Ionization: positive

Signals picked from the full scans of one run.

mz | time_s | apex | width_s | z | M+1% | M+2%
376.175 | 521 | 1.1e5 | 12 | - | - | -
323.108 | 521 | 1.0e5 | 24 | - | - | -
258.980 | 521 | 8.5e4 | 13 | - | - | -
159.186 | 521 | 7.0e4 | 22 | - | - | -
337.136 | 521 | 7.0e4 | 9 | - | - | -
296.132 | 521 | 4.3e4 | 12 | - | - | -
256.984 | 522 | 1.7e5 | 15 | - | - | -
258.132 | 522 | 1.7e5 | 16 | - | - | -
376.076 | 522 | 9.8e4 | 7 | - | - | -
165.051 | 522 | 7.2e4 | 24 | - | - | -
226.122 | 522 | 6.7e4 | 18 | - | - | -
182.033 | 522 | 6.3e4 | 25 | - | - | -
155.107 | 522 | 6.2e4 | 16 | - | - | -
123.100 | 522 | 5.4e4 | 22 | - | - | -
370.197 | 522 | 5.0e4 | 10 | - | - | -
292.102 | 524 | 2.7e5 | 21 | - | - | -
402.132 | 524 | 2.4e5 | 18 | - | - | -
204.063 | 524 | 1.2e5 | 13 | - | - | -
203.056 | 524 | 1.1e5 | 13 | - | - | -
111.019 | 524 | 9.4e4 | 13 | - | - | -
241.022 | 524 | 7.5e4 | 16 | - | - | -
85.039 | 524 | 5.4e4 | 6 | - | - | -
258.548 | 524 | 5.4e4 | 13 | - | - | -
151.097 | 524 | 4.7e4 | 21 | - | - | -
112.087 | 524 | 4.5e4 | 22 | - | - | -
259.107 | 525 | 4.5e5 | 16 | - | - | -
380.111 | 525 | 3.9e5 | 18 | 1 | 23 | -
86.096 | 525 | 2.1e5 | 16 | - | - | -
98.984 | 525 | 2.0e5 | 6 | - | - | -
71.073 | 525 | 1.3e5 | 12 | - | - | -
296.065 | 525 | 1.3e5 | 16 | - | - | -
284.106 | 525 | 1.2e5 | 15 | - | - | -
394.134 | 525 | 1.1e5 | 16 | - | - | -
150.128 | 525 | 9.9e4 | 109 | - | - | -
316.163 | 525 | 8.2e4 | 13 | - | - | -
247.030 | 525 | 8.1e4 | 13 | - | - | -
230.186 | 525 | 6.7e4 | 18 | - | - | -
138.066 | 525 | 5.0e4 | 13 | - | - | -
321.140 | 525 | 4.6e4 | 7 | - | - | -
275.095 | 525 | 4.3e4 | 7 | - | - | -
